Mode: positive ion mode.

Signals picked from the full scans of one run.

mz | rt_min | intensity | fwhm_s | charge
541.195 | 14.80 | 2.9e1 | 9 | -
672.626 | 14.80 | 1.6e1 | 4 | -
493.465 | 14.80 | 1.6e1 | 8 | -
440.430 | 14.80 | 1.5e1 | 3 | -
534.503 | 14.81 | 4.5e1 | 4 | 1
576.543 | 14.81 | 3.3e1 | 3 | -
632.608 | 14.81 | 2.9e1 | 6 | -
636.629 | 14.81 | 2.9e1 | 7 | 1
591.565 | 14.81 | 2.1e1 | 6 | -
438.410 | 14.81 | 1.3e1 | 3 | -
620.615 | 14.82 | 4.5e1 | 4 | -
580.573 | 14.82 | 3.9e1 | 4 | -
624.640 | 14.82 | 2.8e1 | 8 | -
523.498 | 14.82 | 2.2e1 | 5 | -
483.262 | 14.82 | 2.0e1 | 5 | -
594.588 | 14.82 | 3.6e1 | 4 | -
511.522 | 14.82 | 1.9e1 | 3 | -
271.092 | 14.82 | 1.9e1 | 9 | -
607.600 | 14.82 | 1.8e1 | 4 | -
453.789 | 14.82 | 1.6e1 | 4 | -
516.433 | 14.82 | 1.5e1 | 6 | -
559.514 | 14.82 | 1.2e1 | 4 | -
534.494 | 14.83 | 4.4e1 | 4 | -
532.481 | 14.83 | 3.2e1 | 7 | -
633.612 | 14.83 | 1.6e1 | 5 | -
494.471 | 14.84 | 5.1e1 | 10 | -
141.987 | 14.84 | 4.3e1 | 3 | -
634.622 | 14.84 | 4.3e1 | 5 | -
582.594 | 14.84 | 2.9e1 | 3 | -
484.490 | 14.84 | 2.6e1 | 8 | -
639.137 | 14.84 | 1.9e1 | 5 | -
579.565 | 14.84 | 1.7e1 | 4 | -
452.415 | 14.85 | 2.0e1 | 6 | -
479.433 | 14.85 | 1.8e1 | 4 | -
506.254 | 14.86 | 4.8e1 | 8 | -
448.248 | 14.86 | 3.4e1 | 8 | -
454.439 | 14.86 | 3.0e1 | 9 | -
456.457 | 14.86 | 1.8e1 | 6 | -
438.414 | 14.86 | 1.5e1 | 5 | -
311.259 | 14.87 | 5.1e1 | 20 | -
145.953 | 14.87 | 3.5e1 | 9 | -
595.597 | 14.87 | 2.5e1 | 10 | -
537.197 | 14.87 | 1.3e1 | 4 | -
578.567 | 14.87 | 4.8e1 | 17 | -
590.554 | 14.87 | 4.1e1 | 3 | -
644.605 | 14.87 | 2.1e1 | 4 | -
581.591 | 14.87 | 2.0e1 | 8 | -
282.283 | 14.88 | 4.8e1 | 5 | -
466.274 | 14.88 | 4.4e1 | 5 | -
630.591 | 14.88 | 2.3e1 | 5 | -
516.467 | 14.88 | 1.9e1 | 4 | 1
601.548 | 14.88 | 1.2e1 | 3 | -
482.476 | 14.89 | 4.9e1 | 5 | -
186.979 | 14.89 | 4.5e1 | 7 | -
468.451 | 14.89 | 4.2e1 | 32 | -
313.268 | 14.89 | 3.2e1 | 7 | -
596.603 | 14.89 | 3.1e1 | 4 | -
563.536 | 14.89 | 2.5e1 | 11 | -
635.631 | 14.89 | 2.1e1 | 6 | -
507.472 | 14.89 | 2.1e1 | 4 | -
609.610 | 14.89 | 2.0e1 | 8 | -
456.449 | 14.89 | 1.9e1 | 8 | -
114.015 | 14.89 | 1.5e1 | 7 | -
499.500 | 14.89 | 1.4e1 | 9 | -
100.958 | 14.89 | 1.2e1 | 5 | -
544.493 | 14.90 | 3.3e1 | 6 | -
648.635 | 14.90 | 3.1e1 | 8 | -
632.606 | 14.90 | 3.0e1 | 6 | -
658.614 | 14.90 | 2.2e1 | 4 | -
521.491 | 14.90 | 2.1e1 | 5 | -
686.647 | 14.90 | 1.7e1 | 2 | -
661.646 | 14.90 | 1.3e1 | 4 | -
539.183 | 14.91 | 6.2e1 | 4 | -
496.481 | 14.91 | 5.8e1 | 11 | -
592.575 | 14.91 | 5.1e1 | 15 | -
548.519 | 14.91 | 4.8e1 | 6 | -
606.595 | 14.91 | 4.4e1 | 3 | -
509.492 | 14.91 | 2.6e1 | 6 | -
578.192 | 14.91 | 2.2e1 | 7 | -
565.562 | 14.91 | 1.9e1 | 5 | -
631.582 | 14.91 | 1.6e1 | 4 | -
483.268 | 14.91 | 1.5e1 | 3 | -
684.635 | 14.91 | 1.3e1 | 3 | -
137.960 | 14.91 | 1.1e1 | 4 | -
614.553 | 14.92 | 2.9e1 | 5 | -
140.994 | 14.93 | 7.3e1 | 13 | -
508.480 | 14.93 | 5.9e1 | 13 | -
594.595 | 14.93 | 4.9e1 | 7 | -
506.472 | 14.93 | 4.0e1 | 5 | -
610.614 | 14.93 | 3.4e1 | 6 | -
498.490 | 14.93 | 3.1e1 | 5 | -
561.518 | 14.93 | 2.6e1 | 4 | -
286.913 | 14.93 | 1.5e1 | 3 | -
653.656 | 14.93 | 1.3e1 | 4 | -
125.969 | 14.93 | 1.2e1 | 5 | -
486.496 | 14.93 | 1.2e1 | 7 | -
113.519 | 14.93 | 1.2e1 | 4 | -
520.485 | 14.93 | 5.3e1 | 14 | -
524.515 | 14.93 | 4.9e1 | 7 | -
622.624 | 14.93 | 4.2e1 | 2 | -
478.440 | 14.93 | 2.1e1 | 4 | -
453.419 | 14.93 | 1.4e1 | 6 | -
595.582 | 14.94 | 2.7e1 | 4 | -
508.267 | 14.94 | 1.9e1 | 7 | -
656.589 | 14.94 | 1.7e1 | 5 | -
224.990 | 14.94 | 1.3e1 | 5 | -
712.683 | 14.94 | 1.3e1 | 5 | -
114.076 | 14.94 | 1.2e1 | 4 | -
467.461 | 14.94 | 1.2e1 | 4 | -
562.530 | 14.95 | 6.0e1 | 15 | -
576.540 | 14.95 | 4.2e1 | 7 | -
527.236 | 14.95 | 3.1e1 | 10 | -
582.586 | 14.95 | 2.7e1 | 4 | -
509.483 | 14.95 | 2.7e1 | 5 | -
470.475 | 14.95 | 2.6e1 | 15 | -
413.276 | 14.95 | 1.7e1 | 10 | -
270.094 | 14.96 | 3.3e1 | 8 | -
647.631 | 14.96 | 1.7e1 | 5 | -
539.193 | 14.97 | 5.7e1 | 5 | 1
482.468 | 14.97 | 4.5e1 | 6 | -
523.505 | 14.97 | 2.9e1 | 6 | -
504.447 | 14.97 | 2.8e1 | 9 | -
567.571 | 14.97 | 2.7e1 | 21 | -
591.563 | 14.97 | 2.3e1 | 7 | -
527.534 | 14.97 | 1.6e1 | 7 | -
158.961 | 14.97 | 1.6e1 | 4 | -
505.476 | 14.97 | 1.3e1 | 4 | -
496.485 | 14.98 | 6.0e1 | 10 | -
608.605 | 14.98 | 4.9e1 | 12 | -
588.556 | 14.98 | 3.4e1 | 6 | -
662.651 | 14.98 | 3.1e1 | 4 | -
521.491 | 14.98 | 2.9e1 | 6 | -
672.656 | 14.98 | 2.3e1 | 4 | -
597.594 | 14.98 | 1.6e1 | 5 | -
466.264 | 14.98 | 3.3e1 | 6 | -
678.670 | 14.98 | 2.4e1 | 4 | -
100.961 | 14.98 | 2.1e1 | 12 | -
224.987 | 14.98 | 1.7e1 | 6 | -
502.440 | 14.98 | 1.5e1 | 5 | -
560.522 | 14.99 | 5.2e1 | 7 | -
576.547 | 14.99 | 4.7e1 | 3 | -
568.577 | 14.99 | 4.3e1 | 8 | -
492.453 | 14.99 | 3.9e1 | 5 | -
596.607 | 14.99 | 3.6e1 | 5 | -
466.259 | 14.99 | 3.0e1 | 4 | -
241.885 | 14.99 | 2.5e1 | 9 | -
537.189 | 14.99 | 2.1e1 | 4 | -
673.626 | 14.99 | 1.2e1 | 4 | -
538.540 | 15.00 | 5.2e1 | 5 | -
526.533 | 15.00 | 4.5e1 | 3 | -
466.435 | 15.00 | 2.2e1 | 6 | -
642.590 | 15.00 | 2.0e1 | 5 | -
688.663 | 15.00 | 2.0e1 | 3 | -
649.645 | 15.00 | 1.7e1 | 5 | -
505.455 | 15.00 | 1.2e1 | 7 | -
507.273 | 15.01 | 7.2e1 | 2 | -
532.483 | 15.01 | 4.0e1 | 6 | -
537.527 | 15.01 | 3.4e1 | 5 | -
581.592 | 15.01 | 2.7e1 | 6 | -
452.422 | 15.01 | 1.7e1 | 3 | -
603.572 | 15.01 | 1.7e1 | 3 | -
680.703 | 15.01 | 1.5e1 | 4 | -
603.405 | 15.01 | 1.4e1 | 6 | -
472.481 | 15.01 | 1.2e1 | 3 | -
536.512 | 15.02 | 6.4e1 | 12 | -
578.558 | 15.02 | 5.2e1 | 7 | -
554.560 | 15.02 | 4.5e1 | 9 | -
630.593 | 15.02 | 2.8e1 | 5 | -
551.530 | 15.02 | 2.7e1 | 10 | -
635.620 | 15.02 | 2.6e1 | 3 | -
686.657 | 15.02 | 1.8e1 | 6 | -
156.988 | 15.02 | 1.7e1 | 4 | -
575.529 | 15.03 | 2.8e1 | 3 | -
600.550 | 15.03 | 2.4e1 | 3 | -
656.615 | 15.03 | 2.0e1 | 6 | -
702.699 | 15.04 | 1.9e1 | 6 | -
113.967 | 15.04 | 2.3e1 | 13 | -
580.572 | 15.05 | 5.5e1 | 5 | -
648.632 | 15.05 | 4.4e1 | 8 | -
540.549 | 15.05 | 4.0e1 | 5 | -
610.626 | 15.05 | 3.9e1 | 9 | -
537.521 | 15.05 | 3.4e1 | 6 | -
561.516 | 15.05 | 2.7e1 | 5 | -
577.549 | 15.05 | 2.6e1 | 5 | -
509.494 | 15.05 | 2.3e1 | 5 | -
137.965 | 15.05 | 2.2e1 | 14 | -
621.599 | 15.05 | 2.2e1 | 3 | -
495.471 | 15.05 | 2.1e1 | 7 | -
637.641 | 15.05 | 1.9e1 | 4 | -
612.635 | 15.05 | 1.9e1 | 4 | -
583.597 | 15.05 | 1.9e1 | 6 | -
592.582 | 15.06 | 5.5e1 | 7 | -
602.565 | 15.06 | 4.6e1 | 17 | -
630.582 | 15.06 | 3.7e1 | 7 | -
646.632 | 15.06 | 3.4e1 | 3 | -
508.278 | 15.06 | 2.4e1 | 4 | -
457.338 | 15.06 | 2.1e1 | 7 | -
529.243 | 15.06 | 2.0e1 | 7 | -
178.990 | 15.06 | 1.6e1 | 9 | -
606.594 | 15.07 | 5.4e1 | 7 | -
